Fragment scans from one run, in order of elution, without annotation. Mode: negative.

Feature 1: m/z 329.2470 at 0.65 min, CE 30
59.0140 36
71.0165 8
161.1023 9
183.0099 12
227.1913 7
231.2136 31
251.2057 32
255.2294 32
257.1562 14
267.1840 11
283.2704 19
285.1914 15
285.2525 11
329.2455 100

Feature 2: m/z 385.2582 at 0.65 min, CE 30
139.1121 22
211.1338 6
213.1490 7
221.1537 37
227.1273 7
247.1323 6
253.1791 9
265.1449 100
293.2138 18
297.1694 91
317.2092 19
319.2212 5
321.2415 5
349.2629 12

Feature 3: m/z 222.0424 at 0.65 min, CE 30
43.0198 4
59.0117 10
66.0001 100

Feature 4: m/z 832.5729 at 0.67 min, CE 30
363.2540 1
744.4835 5
752.5652 8
758.5500 1
758.5760 1
758.6052 1
764.5544 1
770.6071 1
780.6017 1
782.6052 1
800.5491 13
814.5793 1
826.5987 1
832.5777 100

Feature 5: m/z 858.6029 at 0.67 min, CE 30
255.2350 2
327.2300 16
737.5412 6
738.5469 3
739.5035 4
766.5446 3
776.5606 3
780.5461 4
781.6000 3
784.5117 2
784.5721 100
796.6147 8
826.5623 6
858.5984 69

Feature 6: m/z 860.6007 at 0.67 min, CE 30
327.2338 1
328.2344 1
363.2589 1
364.1921 1
739.5174 2
739.5457 1
740.5367 1
750.5334 1
772.5084 4
785.5656 1
786.5792 5
798.5674 1
828.5721 11
860.6036 100

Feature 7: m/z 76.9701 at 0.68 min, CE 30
59.9688 100
76.9714 35

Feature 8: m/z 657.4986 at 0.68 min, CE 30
140.0130 1
657.4995 100

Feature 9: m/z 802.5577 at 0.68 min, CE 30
279.2317 2
303.2318 3
642.3819 3
656.3712 2
656.3964 4
681.4877 5
728.5620 52
740.5687 2
750.5442 12
750.5699 2
752.5607 100
784.5106 2
784.5548 9
802.5596 42

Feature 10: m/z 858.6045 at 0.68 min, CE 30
327.2308 18
737.5337 6
738.5538 4
739.5143 3
764.5560 2
766.5342 8
770.4997 2
781.5851 4
781.6073 3
784.5716 100
796.6339 4
808.6120 3
826.5720 5
858.5954 60

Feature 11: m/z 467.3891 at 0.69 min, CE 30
59.0157 1
211.1668 1
255.2312 2
277.2107 1
281.2477 2
303.2264 1
305.2457 2
307.2568 1
385.2325 1
389.3390 2
467.3890 100

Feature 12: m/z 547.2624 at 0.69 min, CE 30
161.0511 4
249.1830 3
251.1996 100
251.2171 15
253.0933 27
255.2346 5
475.1924 12
503.2458 31

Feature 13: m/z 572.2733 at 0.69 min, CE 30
59.0147 2
61.9889 39
253.0921 17
254.1007 6
275.2007 56
276.2039 100
572.2790 4

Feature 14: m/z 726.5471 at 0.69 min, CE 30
89.0244 1
119.0338 1
161.0431 1
179.0551 1
303.2287 1
304.2373 2
305.2371 1
523.4451 1
546.4660 1
546.4874 6
564.5018 5
676.5236 1
724.2332 1
726.5478 100

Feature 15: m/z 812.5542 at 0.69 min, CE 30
275.2028 4
738.5063 100
751.5516 2
752.5623 40
782.6174 3

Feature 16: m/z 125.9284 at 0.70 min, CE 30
41.9999 100
65.9996 29

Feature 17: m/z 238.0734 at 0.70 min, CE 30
43.0198 10
59.0165 12
65.9996 95
97.0306 100

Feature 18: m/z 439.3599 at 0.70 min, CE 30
126.0559 42
127.0580 6
251.1006 1
253.2220 6
281.2440 2
347.2579 5
361.2932 3
365.2651 2
439.3554 100

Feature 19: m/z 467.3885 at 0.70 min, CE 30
255.2296 1
281.2432 1
303.2323 1
389.3362 1
389.3485 1
439.3633 1
467.3874 100

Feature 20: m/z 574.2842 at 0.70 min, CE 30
61.9890 100
276.2067 5
277.2137 6
278.2234 7

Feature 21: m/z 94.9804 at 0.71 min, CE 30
59.9684 15
75.9627 2
76.9714 100

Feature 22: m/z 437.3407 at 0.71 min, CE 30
59.0133 12
247.1703 9
331.2692 38
359.2917 19
437.3389 100

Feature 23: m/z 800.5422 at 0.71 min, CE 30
277.2109 5
301.2146 4
653.4628 4
680.4692 3
726.5433 93
750.5375 100
800.5444 19

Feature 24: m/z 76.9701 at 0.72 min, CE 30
59.9695 100
76.9729 34

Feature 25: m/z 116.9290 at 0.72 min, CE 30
99.9266 100
116.9306 3

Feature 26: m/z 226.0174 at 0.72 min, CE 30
40.0197 26
52.0202 25
61.9906 46
70.9970 98
71.0183 17
72.9692 12
93.0338 13
98.0276 40
106.0338 21
113.0228 36
114.9864 73
130.0284 39
137.0281 24
137.9982 100

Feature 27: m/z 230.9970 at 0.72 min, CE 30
44.9981 2
59.0147 7
105.0326 2
122.0407 5
123.0444 35
151.0388 100

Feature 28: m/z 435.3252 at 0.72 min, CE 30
126.0563 5
143.0340 27
161.0468 15
255.2336 100
435.3275 33

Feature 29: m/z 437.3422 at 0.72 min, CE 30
61.9858 30
78.9561 7
126.0603 14
179.1437 6
285.2627 28
363.2513 32
393.3519 100

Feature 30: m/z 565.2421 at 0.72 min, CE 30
126.0547 12
251.1058 6
253.2166 2
283.2635 3
303.2356 4
330.2070 4
356.1708 4
376.1580 3
461.2314 8
477.2692 57
493.2405 4
503.2661 2
521.2608 13
565.2409 100

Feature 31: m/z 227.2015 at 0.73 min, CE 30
43.0211 9
83.0146 15
93.0378 8
227.1996 100

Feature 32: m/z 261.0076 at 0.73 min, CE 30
80.9171 6
137.0244 15
166.0261 100
181.0512 15

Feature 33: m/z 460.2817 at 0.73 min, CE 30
192.0065 6
267.2676 17
280.2255 4
403.2654 100
460.2793 93

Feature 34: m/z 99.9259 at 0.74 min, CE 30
42.0003 100

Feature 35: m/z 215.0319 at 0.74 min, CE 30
59.0132 79
107.0519 95
120.0203 24
135.0504 100

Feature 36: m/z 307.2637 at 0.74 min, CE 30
59.0147 1
129.0548 1
307.2621 100

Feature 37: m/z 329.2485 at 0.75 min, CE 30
59.0135 22
59.0278 11
71.0106 6
85.0276 13
163.1514 9
195.1388 5
221.1567 16
231.2142 33
285.2570 100
307.2520 19
311.2460 38

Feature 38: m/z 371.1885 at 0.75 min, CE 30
59.0141 1
183.0092 2
184.0195 2
227.1964 2
253.2168 7
309.2822 1
371.1888 100

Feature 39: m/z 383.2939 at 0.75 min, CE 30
59.0130 4
78.9180 15
109.0284 9
138.0583 2
347.2572 100
365.2651 29
371.1845 10
383.2964 35

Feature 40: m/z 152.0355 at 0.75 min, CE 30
40.0192 10
106.0424 50
116.9354 26
121.0295 36
122.0398 99
152.0328 100

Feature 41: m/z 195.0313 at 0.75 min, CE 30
43.0208 10
65.9962 88
96.9601 100

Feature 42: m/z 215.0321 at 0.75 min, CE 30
41.0057 50
42.0012 61
59.0122 36
61.9880 49
79.9606 56
135.0444 100
155.0575 39
156.9751 78

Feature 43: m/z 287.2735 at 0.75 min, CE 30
59.0151 15
96.9590 63
98.9548 11
105.0031 17
227.2012 100
241.1082 34

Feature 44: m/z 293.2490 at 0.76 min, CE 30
61.9891 8
81.9533 22
81.9638 13
96.9604 19
293.2450 100

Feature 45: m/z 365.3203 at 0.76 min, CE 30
98.0377 2
141.0181 4
227.2041 2
283.2664 5
303.2374 3
305.2494 13
329.2476 7
347.2621 100

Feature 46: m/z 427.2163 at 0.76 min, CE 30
79.9582 2
96.9584 3
287.2733 3
331.2627 100
427.2154 7

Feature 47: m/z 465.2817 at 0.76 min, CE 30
126.0551 12
205.1940 3
259.2386 6
303.2314 100
331.2763 2
437.2675 3

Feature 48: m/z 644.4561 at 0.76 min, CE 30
360.1917 3
642.4006 2
644.4541 100

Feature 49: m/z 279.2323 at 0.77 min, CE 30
59.0137 1
96.9604 2
97.0226 1
99.0120 1
108.0205 1
261.2154 2
279.2300 100

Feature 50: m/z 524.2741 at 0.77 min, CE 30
192.0069 4
287.2718 3
331.2629 100
467.2892 5

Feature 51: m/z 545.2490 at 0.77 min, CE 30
80.9146 5
157.0490 15
249.1872 100
253.0787 14
331.2623 22

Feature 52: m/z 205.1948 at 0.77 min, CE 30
41.0103 14
55.0208 16
56.9988 24
71.0158 40
74.0016 100
75.0098 27
115.0061 34
122.0750 47

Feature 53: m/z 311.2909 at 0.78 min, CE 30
59.0161 1
66.0026 2
112.0390 2
183.0055 8
184.0225 1
261.0996 2
268.0947 8
304.2361 5
311.2928 100

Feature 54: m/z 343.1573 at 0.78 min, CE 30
183.0134 2
184.0204 1
281.2490 2
283.2654 2
287.2836 1
331.2703 3
343.1609 100

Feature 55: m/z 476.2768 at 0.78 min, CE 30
210.0167 2
283.2629 100
332.2557 2
419.2592 6
476.2797 25

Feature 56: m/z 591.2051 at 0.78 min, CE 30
78.9187 100
80.9173 83
112.0390 6
411.3352 28
476.2691 12

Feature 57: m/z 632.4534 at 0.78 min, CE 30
630.4425 1
632.4581 100

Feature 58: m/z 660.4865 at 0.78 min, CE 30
124.0072 1
328.2241 1
632.4590 5
632.5035 1
658.3889 1
660.4864 100

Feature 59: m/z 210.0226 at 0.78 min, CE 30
78.0376 60
82.9960 23
86.9918 42
95.0514 47
110.0099 35
118.0328 34
122.0088 15
125.0060 17
134.0103 24
135.9929 16
138.0035 15
139.0435 71
146.0244 100
153.0036 24

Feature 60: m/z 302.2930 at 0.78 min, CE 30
41.0046 9
59.0151 100
60.0186 14
61.9864 3
79.9569 16
124.0089 53
135.1155 9
139.9811 13
230.2041 28
258.2312 6
258.2424 12

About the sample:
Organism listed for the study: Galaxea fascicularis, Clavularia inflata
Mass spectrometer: ABI Sciex 6600 TripleTOF
Sample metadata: method: HILIC, negative mode; material: whole coral holobiont; time: 72 h; treatment: control (27 °C); chromatography: HILIC; ACQUITY UPLC BEH Amide (100 x 2.1mm,1.7um)
Title: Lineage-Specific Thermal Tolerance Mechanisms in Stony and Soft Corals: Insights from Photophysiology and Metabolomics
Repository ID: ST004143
